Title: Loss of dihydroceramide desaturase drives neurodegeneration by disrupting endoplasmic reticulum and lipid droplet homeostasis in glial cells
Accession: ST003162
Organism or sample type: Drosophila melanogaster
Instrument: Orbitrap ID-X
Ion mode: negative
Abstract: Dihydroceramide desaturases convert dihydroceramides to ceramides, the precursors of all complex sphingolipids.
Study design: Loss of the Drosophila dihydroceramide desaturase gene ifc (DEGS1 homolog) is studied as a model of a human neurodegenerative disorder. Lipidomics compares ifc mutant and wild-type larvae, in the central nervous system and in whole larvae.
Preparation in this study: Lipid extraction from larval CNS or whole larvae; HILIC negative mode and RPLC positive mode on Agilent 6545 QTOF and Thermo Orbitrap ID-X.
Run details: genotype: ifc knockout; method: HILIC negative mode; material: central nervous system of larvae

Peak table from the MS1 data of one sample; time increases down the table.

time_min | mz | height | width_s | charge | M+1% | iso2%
4.96 | 91.021 | 2.6e4 | 20 | - | - | -
4.96 | 132.929 | 6.0e3 | 41 | - | - | -
4.96 | 169.098 | 5.8e3 | 47 | - | - | -
4.96 | 97.040 | 5.5e3 | 17 | - | - | -
4.96 | 174.956 | 4.7e3 | 11 | - | - | -
4.96 | 130.051 | 4.0e3 | 17 | - | - | -
4.96 | 127.051 | 3.2e3 | 65 | - | - | -
4.96 | 132.057 | 3.0e3 | 24 | - | - | -
4.96 | 108.020 | 2.8e3 | 11 | - | - | -
4.96 | 136.040 | 2.6e3 | 43 | - | - | -
4.96 | 150.056 | 2.2e3 | 15 | - | - | -
4.99 | 245.078 | 8.6e3 | 11 | - | - | -
4.99 | 167.058 | 6.4e3 | 125 | - | - | -
4.99 | 112.052 | 5.8e3 | 56 | - | - | -
4.99 | 75.009 | 3.8e3 | 26 | - | - | -
4.99 | 199.170 | 3.6e3 | 39 | - | - | -
4.99 | 154.026 | 3.6e3 | 35 | - | - | -
4.99 | 110.025 | 3.2e3 | 13 | - | - | -
4.99 | 122.036 | 3.1e3 | 20 | - | - | -
4.99 | 336.899 | 3.0e3 | 9 | - | - | -
4.99 | 124.040 | 3.0e3 | 37 | - | - | -
4.99 | 139.051 | 2.8e3 | 21 | - | - | -
4.99 | 112.040 | 2.6e3 | 37 | - | - | -
4.99 | 282.084 | 2.3e3 | 7 | - | - | -
4.99 | 137.940 | 2.2e3 | 13 | - | - | -
5.02 | 157.052 | 1.1e4 | 39 | - | - | -
5.02 | 157.123 | 6.8e3 | 41 | - | - | -
5.02 | 154.947 | 6.8e3 | 17 | - | - | -
5.02 | 172.958 | 6.6e3 | 32 | - | - | -
5.02 | 198.954 | 6.3e3 | 30 | - | - | -
5.02 | 96.009 | 5.6e3 | 21 | - | - | -
5.02 | 160.025 | 5.1e3 | 15 | - | - | -
5.02 | 276.932 | 5.0e3 | 34 | - | - | -
5.02 | 184.985 | 5.0e3 | 15 | - | - | -
5.02 | 142.051 | 4.4e3 | 22 | - | - | -
5.02 | 196.895 | 3.0e3 | 32 | - | - | -
5.02 | 81.046 | 3.0e3 | 9 | - | - | -
5.02 | 156.041 | 2.7e3 | 11 | - | - | -
5.02 | 103.015 | 2.6e3 | 60 | - | - | -
5.02 | 105.936 | 2.5e3 | 15 | - | - | -
5.02 | 146.025 | 2.5e3 | 96 | - | - | -
5.02 | 99.045 | 2.4e3 | 52 | - | - | -
5.02 | 96.985 | 2.1e3 | 22 | - | - | -
5.05 | 168.050 | 5.0e3 | 22 | - | - | -
5.05 | 136.051 | 4.5e3 | 21 | - | - | -
5.05 | 117.019 | 3.8e3 | 9 | - | - | -
5.05 | 137.035 | 3.6e3 | 22 | - | - | -
5.08 | 196.064 | 8.2e3 | 8 | - | - | -
5.08 | 139.005 | 8.0e3 | 9 | - | - | -
5.08 | 161.045 | 6.0e3 | 8 | - | - | -
5.08 | 118.051 | 5.3e3 | 21 | - | - | -
5.08 | 136.891 | 4.3e3 | 11 | - | - | -
5.08 | 94.030 | 2.2e3 | 11 | - | - | -
5.12 | 180.064 | 1.6e4 | 9 | - | - | -
5.12 | 202.048 | 6.2e3 | 9 | - | - | -
5.12 | 125.900 | 5.7e3 | 39 | - | - | -
5.12 | 148.051 | 3.6e3 | 21 | - | - | -
5.12 | 98.956 | 3.4e3 | 15 | - | - | -
5.12 | 163.040 | 2.3e3 | 11 | - | - | -
5.12 | 117.046 | 2.3e3 | 21 | - | - | -
5.12 | 74.991 | 2.2e3 | 32 | - | - | -
5.12 | 133.052 | 2.0e3 | 17 | - | - | -
5.15 | 164.039 | 7.5e3 | 7 | - | - | -
5.15 | 92.022 | 5.3e3 | 56 | - | - | -
5.15 | 320.092 | 4.9e3 | 9 | - | - | -
5.15 | 196.065 | 4.6e3 | 7 | - | - | -
5.15 | 108.020 | 3.8e3 | 21 | - | - | -
5.15 | 93.035 | 3.7e3 | 17 | - | - | -
5.15 | 115.040 | 2.9e3 | 28 | - | - | -
5.15 | 127.897 | 2.2e3 | 47 | - | - | -
5.15 | 122.025 | 2.1e3 | 24 | - | - | -
5.15 | 129.039 | 2.0e3 | 13 | - | - | -
5.18 | 148.040 | 8.1e3 | 45 | - | - | -
5.18 | 161.046 | 6.4e3 | 9 | - | - | -
5.18 | 154.026 | 4.3e3 | 9 | - | - | -
5.18 | 144.056 | 3.2e3 | 13 | - | - | -
5.18 | 143.035 | 3.1e3 | 17 | - | - | -
5.18 | 98.967 | 3.1e3 | 21 | - | - | -
5.18 | 162.982 | 3.0e3 | 21 | - | - | -
5.18 | 85.004 | 2.8e3 | 13 | - | - | -
5.18 | 144.020 | 2.7e3 | 24 | - | - | -
5.18 | 143.071 | 2.5e3 | 34 | - | - | -
5.21 | 94.013 | 4.4e3 | 34 | - | - | -
5.21 | 105.936 | 2.6e3 | 9 | - | - | -
5.21 | 217.021 | 2.1e3 | 19 | - | - | -
5.21 | 112.040 | 2.0e3 | 15 | - | - | -
5.24 | 350.049 | 2.4e4 | 9 | 1 | 10 | 7
5.24 | 174.956 | 4.8e3 | 17 | - | - | -
5.24 | 122.036 | 2.8e3 | 32 | - | - | -
5.24 | 123.056 | 2.5e3 | 34 | - | - | -
5.24 | 101.061 | 2.4e3 | 32 | - | - | -
5.27 | 285.045 | 8.5e3 | 9 | - | - | -
5.27 | 96.009 | 5.8e3 | 52 | - | - | -
5.27 | 141.030 | 5.1e3 | 22 | - | - | -
5.27 | 163.061 | 5.1e3 | 7 | - | - | -
5.27 | 98.956 | 3.4e3 | 21 | - | - | -
5.27 | 111.056 | 3.3e3 | 56 | - | - | -
5.27 | 73.029 | 2.8e3 | 22 | - | - | -
5.27 | 139.051 | 2.7e3 | 28 | - | - | -
5.27 | 86.025 | 2.1e3 | 19 | - | - | -
5.27 | 154.087 | 2.0e3 | 39 | - | - | -
5.30 | 98.025 | 2.2e4 | 28 | - | - | -
5.30 | 371.137 | 1.2e4 | 9 | - | - | -
5.30 | 184.986 | 9.8e3 | 30 | - | - | -
5.30 | 244.067 | 7.9e3 | 9 | - | - | -
5.30 | 363.023 | 7.7e3 | 9 | - | - | -
5.30 | 196.065 | 5.1e3 | 22 | - | - | -
5.30 | 173.495 | 5.0e3 | 32 | - | - | -
5.30 | 217.048 | 4.7e3 | 7 | - | - | -
5.30 | 203.054 | 4.2e3 | 9 | - | - | -
5.30 | 284.049 | 3.0e3 | 9 | - | - | -
5.30 | 221.060 | 2.9e3 | 21 | - | - | -
5.30 | 370.139 | 2.5e3 | 7 | - | - | -
5.30 | 133.014 | 2.1e3 | 17 | - | - | -
5.33 | 90.010 | 2.0e4 | 112 | - | - | -
5.33 | 197.808 | 1.1e4 | 7 | - | - | -
5.33 | 154.947 | 8.2e3 | 15 | - | - | -
5.33 | 195.811 | 7.8e3 | 15 | - | - | -
5.33 | 172.958 | 6.7e3 | 26 | - | - | -
5.33 | 138.031 | 6.1e3 | 19 | - | - | -
5.33 | 132.020 | 5.6e3 | 37 | - | - | -
5.33 | 135.045 | 5.1e3 | 21 | - | - | -
5.33 | 154.026 | 4.2e3 | 43 | - | - | -
5.33 | 168.050 | 4.0e3 | 17 | - | - | -
5.33 | 158.036 | 3.2e3 | 32 | - | - | -
5.33 | 81.046 | 3.2e3 | 24 | - | - | -
5.33 | 91.040 | 2.9e3 | 22 | - | - | -
5.33 | 105.936 | 2.8e3 | 11 | - | - | -
5.33 | 207.068 | 2.5e3 | 13 | - | - | -
5.33 | 96.985 | 2.5e3 | 15 | - | - | -
5.33 | 137.940 | 2.4e3 | 9 | - | - | -
5.33 | 192.911 | 2.4e3 | 28 | - | - | -
5.33 | 279.049 | 2.1e3 | 9 | - | - | -
5.33 | 224.077 | 2.0e3 | 7 | - | - | -
5.36 | 116.035 | 2.1e4 | 47 | - | - | -
5.36 | 255.229 | 1.1e4 | 24 | - | - | -
5.36 | 134.047 | 9.9e3 | 49 | - | - | -
5.36 | 174.956 | 4.9e3 | 7 | - | - | -
5.36 | 125.010 | 4.7e3 | 6 | - | - | -
5.36 | 283.259 | 4.6e3 | 15 | - | - | -
5.36 | 199.805 | 4.0e3 | 15 | - | - | -
5.36 | 79.957 | 3.6e3 | 7 | - | - | -
5.36 | 102.020 | 3.5e3 | 19 | - | - | -
5.36 | 105.046 | 2.7e3 | 11 | - | - | -
5.36 | 129.092 | 2.1e3 | 46 | - | - | -
5.39 | 271.004 | 9.1e3 | 11 | - | - | -
5.39 | 335.095 | 5.8e3 | 11 | - | - | -
5.39 | 221.984 | 4.2e3 | 9 | - | - | -
5.39 | 199.170 | 3.3e3 | 71 | - | - | -
5.39 | 145.050 | 3.1e3 | 13 | - | - | -
5.39 | 297.973 | 2.3e3 | 13 | - | - | -
5.43 | 120.996 | 2.6e4 | 19 | - | - | -
5.43 | 249.022 | 1.1e4 | 8 | - | - | -
5.43 | 125.011 | 9.7e3 | 8 | - | - | -
5.43 | 134.894 | 6.3e3 | 15 | - | - | -
5.43 | 111.020 | 5.5e3 | 19 | - | - | -
5.43 | 120.995 | 5.1e3 | 28 | - | - | -
5.43 | 164.000 | 2.8e3 | 9 | - | - | -
5.43 | 126.011 | 2.6e3 | 8 | - | - | -
5.43 | 106.981 | 2.6e3 | 15 | - | - | -
5.46 | 108.020 | 3.6e3 | 13 | - | - | -
5.46 | 126.002 | 3.5e3 | 13 | - | - | -
5.46 | 427.027 | 2.8e3 | 26 | - | - | -
5.46 | 71.014 | 2.3e3 | 17 | - | - | -
5.46 | 100.040 | 2.1e3 | 24 | - | - | -
5.49 | 143.035 | 5.8e3 | 35 | - | - | -
5.49 | 174.956 | 5.2e3 | 8 | - | - | -
5.49 | 145.050 | 5.1e3 | 17 | - | - | -
5.49 | 132.929 | 4.4e3 | 15 | - | - | -
5.52 | 118.049 | 6.9e3 | 9 | - | - | -
5.52 | 113.024 | 4.3e3 | 15 | - | - | -
5.52 | 148.051 | 3.7e3 | 19 | - | - | -
5.52 | 144.975 | 3.6e3 | 52 | - | - | -
5.52 | 98.967 | 2.4e3 | 8 | - | - | -
5.52 | 105.046 | 2.4e3 | 13 | - | - | -
5.52 | 124.040 | 2.3e3 | 24 | - | - | -
5.52 | 174.040 | 2.2e3 | 11 | - | - | -
5.52 | 151.051 | 2.0e3 | 48 | - | - | -
5.55 | 74.025 | 2.2e4 | 145 | - | - | -
5.55 | 135.045 | 5.3e3 | 35 | - | - | -
5.55 | 125.900 | 5.1e3 | 21 | - | - | -
5.55 | 346.046 | 4.6e3 | 9 | 1 | 32 | -
5.55 | 242.052 | 4.6e3 | 26 | - | - | -
5.55 | 120.057 | 3.5e3 | 30 | - | - | -
5.55 | 179.056 | 2.8e3 | 11 | - | - | -
5.55 | 143.108 | 2.6e3 | 37 | - | - | -
5.55 | 96.985 | 2.1e3 | 15 | - | - | -
5.58 | 255.229 | 1.0e4 | 35 | - | - | -
5.58 | 170.997 | 4.6e3 | 9 | - | - | -
5.58 | 130.051 | 4.2e3 | 30 | - | - | -
5.58 | 171.103 | 2.8e3 | 39 | - | - | -
5.58 | 85.004 | 2.8e3 | 17 | - | - | -
5.58 | 249.055 | 2.7e3 | 7 | - | - | -
5.58 | 214.833 | 2.1e3 | 13 | - | - | -
5.58 | 146.036 | 2.0e3 | 19 | - | - | -
5.61 | 96.959 | 1.9e4 | 19 | - | - | -
5.61 | 362.051 | 5.5e3 | 24 | - | - | -
5.61 | 98.956 | 3.7e3 | 11 | - | - | -
5.61 | 158.036 | 3.7e3 | 11 | - | - | -
5.61 | 368.038 | 2.9e3 | 7 | - | - | -
5.61 | 162.982 | 2.8e3 | 11 | - | - | -
5.61 | 444.034 | 2.8e3 | 9 | - | - | -
5.61 | 153.030 | 2.7e3 | 24 | - | - | -
5.61 | 119.054 | 2.3e3 | 7 | - | - | -
5.61 | 173.045 | 2.2e3 | 28 | - | - | -
5.64 | 94.013 | 4.5e3 | 28 | - | - | -
5.64 | 276.932 | 3.2e3 | 15 | - | - | -
5.64 | 144.057 | 2.9e3 | 17 | - | - | -
5.64 | 112.004 | 2.5e3 | 17 | - | - | -
5.64 | 122.036 | 2.2e3 | 7 | - | - | -
5.64 | 123.056 | 2.1e3 | 13 | - | - | -
5.64 | 129.030 | 2.0e3 | 32 | - | - | -
5.68 | 97.041 | 2.7e4 | 31 | - | - | -
5.68 | 146.044 | 2.5e4 | 17 | - | - | -
5.68 | 188.054 | 1.4e4 | 13 | - | - | -
5.68 | 154.947 | 1.3e4 | 11 | - | - | -
5.68 | 117.929 | 6.5e3 | 30 | - | - | -
5.68 | 144.067 | 5.7e3 | 13 | - | - | -
5.68 | 141.030 | 5.5e3 | 26 | - | - | -
5.68 | 235.954 | 4.3e3 | 17 | - | - | -
5.68 | 136.052 | 4.3e3 | 26 | - | - | -
5.68 | 133.041 | 4.2e3 | 22 | - | - | -
5.68 | 146.042 | 4.0e3 | 15 | - | - | -
5.68 | 155.046 | 3.8e3 | 11 | - | - | -
5.68 | 144.020 | 3.4e3 | 21 | - | - | -
5.68 | 174.947 | 3.3e3 | 17 | - | - | -
5.68 | 81.046 | 3.2e3 | 17 | - | - | -
5.68 | 192.911 | 2.9e3 | 19 | - | - | -
5.68 | 164.072 | 2.8e3 | 110 | - | - | -
5.68 | 170.046 | 2.3e3 | 8 | - | - | -
5.68 | 270.926 | 2.2e3 | 13 | - | - | -
5.68 | 232.925 | 2.1e3 | 13 | - | - | -
5.68 | 122.025 | 2.0e3 | 24 | - | - | -
5.71 | 88.988 | 2.5e4 | 62 | - | - | -
5.71 | 116.035 | 2.1e4 | 43 | - | - | -
5.71 | 189.060 | 6.0e3 | 11 | - | - | -
5.71 | 168.027 | 5.7e3 | 6 | - | - | -
5.71 | 132.020 | 5.2e3 | 24 | - | - | -
5.71 | 111.020 | 5.0e3 | 24 | - | - | -
5.71 | 112.040 | 2.6e3 | 32 | - | - | -
5.74 | 160.025 | 6.0e3 | 36 | - | - | -
5.74 | 75.009 | 3.9e3 | 19 | - | - | -
5.74 | 73.029 | 3.4e3 | 15 | - | - | -
5.74 | 162.031 | 2.9e3 | 9 | - | - | -
5.74 | 132.057 | 2.7e3 | 22 | - | - | -
5.74 | 165.030 | 2.6e3 | 26 | - | - | -
5.74 | 156.041 | 2.3e3 | 28 | - | - | -
5.77 | 168.028 | 1.8e4 | 9 | - | - | -
5.77 | 275.089 | 7.2e3 | 9 | - | - | -
5.77 | 173.495 | 5.8e3 | 15 | - | - | -
5.77 | 244.023 | 4.2e3 | 11 | - | - | -
5.77 | 105.046 | 3.7e3 | 7 | - | - | -
5.77 | 139.051 | 3.6e3 | 42 | - | - | -
5.77 | 357.134 | 3.3e3 | 11 | - | - | -
5.77 | 245.971 | 3.2e3 | 7 | - | - | -
5.77 | 179.056 | 3.0e3 | 13 | - | - | -
5.77 | 112.004 | 2.7e3 | 22 | - | - | -
5.77 | 320.011 | 2.2e3 | 9 | - | - | -
5.80 | 152.534 | 1.5e4 | 9 | 2 | 10 | -
5.80 | 117.018 | 1.3e4 | 13 | - | - | -
5.80 | 613.163 | 9.1e3 | 9 | - | - | -
5.80 | 315.082 | 8.9e3 | 9 | - | - | -
5.80 | 328.059 | 8.4e3 | 11 | - | - | -
5.80 | 135.945 | 6.9e3 | 58 | - | - | -
5.80 | 102.055 | 6.1e3 | 11 | - | - | -
5.80 | 147.047 | 4.9e3 | 9 | - | - | -
5.80 | 404.045 | 4.9e3 | 9 | - | - | -
5.80 | 170.997 | 3.9e3 | 13 | - | - | -
5.80 | 71.014 | 3.5e3 | 9 | - | - | -
5.80 | 142.041 | 3.3e3 | 33 | - | - | -
5.80 | 475.114 | 3.3e3 | 7 | - | - | -
5.80 | 137.940 | 3.1e3 | 46 | - | - | -
5.80 | 158.036 | 2.6e3 | 13 | - | - | -
5.80 | 122.036 | 2.3e3 | 11 | - | - | -
5.80 | 135.056 | 2.2e3 | 59 | - | - | -
5.80 | 231.062 | 2.2e3 | 9 | - | - | -
5.80 | 76.519 | 2.0e3 | 7 | - | - | -
5.83 | 159.031 | 5.7e3 | 41 | - | - | -
5.83 | 85.029 | 4.8e3 | 24 | - | - | -
5.83 | 272.089 | 4.2e3 | 9 | - | - | -
5.83 | 73.029 | 3.7e3 | 7 | - | - | -
5.83 | 161.045 | 3.5e3 | 30 | - | - | -
5.83 | 404.055 | 3.0e3 | 7 | - | - | -
5.83 | 85.004 | 2.3e3 | 7 | - | - | -
5.83 | 266.005 | 2.2e3 | 11 | - | - | -
5.86 | 130.050 | 1.5e4 | 11 | - | - | -
5.86 | 261.073 | 4.8e3 | 9 | - | - | -
5.86 | 110.025 | 3.5e3 | 59 | - | - | -
5.86 | 89.043 | 3.2e3 | 11 | - | - | -
5.86 | 91.040 | 3.1e3 | 28 | - | - | -
5.86 | 171.139 | 2.6e3 | 9 | - | - | -
5.86 | 100.040 | 2.3e3 | 17 | - | - | -
5.86 | 133.051 | 2.0e3 | 24 | - | - | -
5.89 | 664.121 | 1.3e4 | 11 | 1 | 25 | -
5.89 | 273.967 | 7.3e3 | 11 | - | - | -
5.89 | 125.900 | 4.8e3 | 7 | - | - | -
5.89 | 105.046 | 3.3e3 | 34 | - | - | -
5.89 | 162.982 | 2.7e3 | 17 | - | - | -
5.89 | 115.040 | 2.6e3 | 15 | - | - | -
5.89 | 156.041 | 2.5e3 | 7 | - | - | -
5.89 | 331.555 | 2.3e3 | 7 | - | - | -
5.89 | 98.956 | 2.2e3 | 26 | - | - | -
5.89 | 134.035 | 2.0e3 | 22 | - | - | -
5.92 | 130.049 | 6.9e3 | 7 | - | - | -
5.92 | 173.494 | 6.4e3 | 30 | - | - | -
5.92 | 137.035 | 5.6e3 | 46 | - | - | -
5.92 | 174.034 | 5.4e3 | 9 | - | - | -
5.92 | 134.895 | 4.1e3 | 22 | - | - | -
5.92 | 105.936 | 4.0e3 | 32 | - | - | -
5.92 | 115.003 | 3.6e3 | 13 | - | - | -
5.92 | 156.030 | 3.5e3 | 7 | - | - | -
5.92 | 75.009 | 3.4e3 | 11 | - | - | -
5.92 | 155.046 | 2.9e3 | 13 | - | - | -
5.92 | 86.025 | 2.3e3 | 31 | - | - | -
5.95 | 196.023 | 6.4e3 | 11 | - | - | -
5.95 | 112.040 | 6.0e3 | 15 | - | - | -
5.95 | 156.946 | 5.3e3 | 69 | - | - | -
5.95 | 155.059 | 5.3e3 | 7 | - | - | -
5.95 | 81.046 | 3.2e3 | 11 | - | - | -
5.95 | 93.035 | 3.0e3 | 24 | - | - | -
5.95 | 94.030 | 2.5e3 | 16 | - | - | -
5.98 | 110.072 | 1.8e4 | 11 | - | - | -
5.98 | 114.020 | 1.4e4 | 33 | - | - | -
5.98 | 157.052 | 1.1e4 | 18 | - | - | -
5.98 | 96.977 | 9.0e3 | 40 | - | - | -
5.98 | 93.045 | 8.7e3 | 11 | - | - | -
5.98 | 136.052 | 7.7e3 | 33 | - | - | -
5.98 | 91.029 | 6.8e3 | 24 | - | - | -
5.98 | 351.092 | 4.6e3 | 7 | - | - | -
5.98 | 365.150 | 3.1e3 | 11 | - | - | -
5.98 | 73.029 | 2.7e3 | 27 | - | - | -
5.98 | 110.071 | 2.7e3 | 13 | - | - | -
5.98 | 85.004 | 2.7e3 | 15 | - | - | -
5.98 | 309.132 | 2.7e3 | 13 | - | - | -
5.98 | 274.021 | 2.6e3 | 13 | - | - | -
5.98 | 133.014 | 2.3e3 | 31 | - | - | -
5.98 | 107.934 | 2.3e3 | 20 | - | - | -
5.98 | 108.057 | 2.2e3 | 9 | - | - | -
6.01 | 565.048 | 1.4e4 | 24 | 1 | 21 | -
6.01 | 137.036 | 1.1e4 | 13 | - | - | -
6.01 | 445.054 | 9.0e3 | 15 | 1 | 19 | -
6.01 | 365.052 | 9.0e3 | 9 | - | - | -
6.01 | 331.114 | 6.3e3 | 11 | - | - | -
6.01 | 173.495 | 6.0e3 | 9 | - | - | -
6.01 | 172.958 | 5.3e3 | 29 | - | - | -
6.01 | 114.056 | 5.1e3 | 11 | - | - | -
6.01 | 252.039 | 3.6e3 | 11 | - | - | -
6.01 | 169.098 | 3.5e3 | 13 | - | - | -
6.01 | 144.975 | 3.5e3 | 41 | - | - | -
6.01 | 367.047 | 3.3e3 | 9 | - | - | -
6.01 | 132.027 | 3.2e3 | 11 | - | - | -
6.01 | 158.036 | 3.2e3 | 7 | - | - | -
6.01 | 144.020 | 3.0e3 | 26 | - | - | -
6.01 | 122.025 | 2.7e3 | 26 | - | - | -
6.01 | 164.071 | 2.6e3 | 18 | - | - | -
6.01 | 173.047 | 2.5e3 | 16 | - | - | -
6.01 | 162.893 | 2.5e3 | 61 | - | - | -
6.01 | 124.040 | 2.4e3 | 18 | - | - | -
6.01 | 123.056 | 2.1e3 | 26 | - | - | -
6.01 | 118.030 | 2.1e3 | 9 | - | - | -
6.01 | 245.093 | 2.0e3 | 13 | - | - | -
6.01 | 227.992 | 2.0e3 | 18 | - | - | -
6.04 | 139.007 | 2.4e4 | 7 | - | - | -
6.04 | 565.050 | 1.1e4 | 24 | 1 | 25 | -
6.04 | 445.055 | 9.7e3 | 17 | 1 | 18 | -
6.04 | 118.041 | 6.6e3 | 24 | - | - | -
6.04 | 125.900 | 5.9e3 | 24 | - | - | -
6.04 | 154.947 | 5.1e3 | 33 | - | - | -
6.04 | 106.041 | 4.1e3 | 13 | - | - | -
6.04 | 108.020 | 3.7e3 | 22 | - | - | -
6.04 | 131.035 | 3.3e3 | 37 | - | - | -
6.04 | 100.040 | 2.6e3 | 13 | - | - | -
6.04 | 96.985 | 2.5e3 | 9 | - | - | -
6.04 | 256.096 | 2.1e3 | 7 | - | - | -
6.07 | 98.025 | 2.1e4 | 17 | - | - | -
6.07 | 99.019 | 6.9e3 | 29 | - | - | -
6.07 | 309.082 | 4.9e3 | 7 | - | - | -
6.07 | 142.051 | 4.0e3 | 24 | - | - | -
6.07 | 131.045 | 3.3e3 | 7 | - | - | -
6.07 | 144.057 | 3.2e3 | 24 | - | - | -
6.11 | 141.030 | 3.3e3 | 17 | - | - | -
6.11 | 112.004 | 2.3e3 | 9 | - | - | -
6.11 | 103.015 | 2.2e3 | 11 | - | - | -
6.14 | 426.024 | 4.0e3 | 7 | - | - | -
6.14 | 169.098 | 2.4e3 | 13 | - | - | -
6.17 | 113.036 | 2.3e4 | 24 | - | - | -
6.17 | 194.906 | 1.2e4 | 11 | - | - | -
6.17 | 96.009 | 6.0e3 | 16 | - | - | -
6.17 | 540.057 | 3.9e3 | 7 | - | - | -
6.17 | 154.026 | 2.8e3 | 15 | - | - | -
6.20 | 127.051 | 2.1e4 | 9 | - | - | -
6.20 | 147.027 | 1.1e4 | 7 | - | - | -
6.20 | 135.945 | 8.1e3 | 29 | - | - | -
6.20 | 167.044 | 7.6e3 | 9 | - | - | -
6.20 | 343.020 | 5.8e3 | 9 | - | - | -
6.20 | 85.029 | 4.4e3 | 27 | - | - | -
6.20 | 113.034 | 4.1e3 | 29 | - | - | -
6.20 | 127.050 | 3.3e3 | 7 | - | - | -
6.23 | 114.936 | 1.1e4 | 35 | - | - | -
6.23 | 138.031 | 5.6e3 | 13 | - | - | -
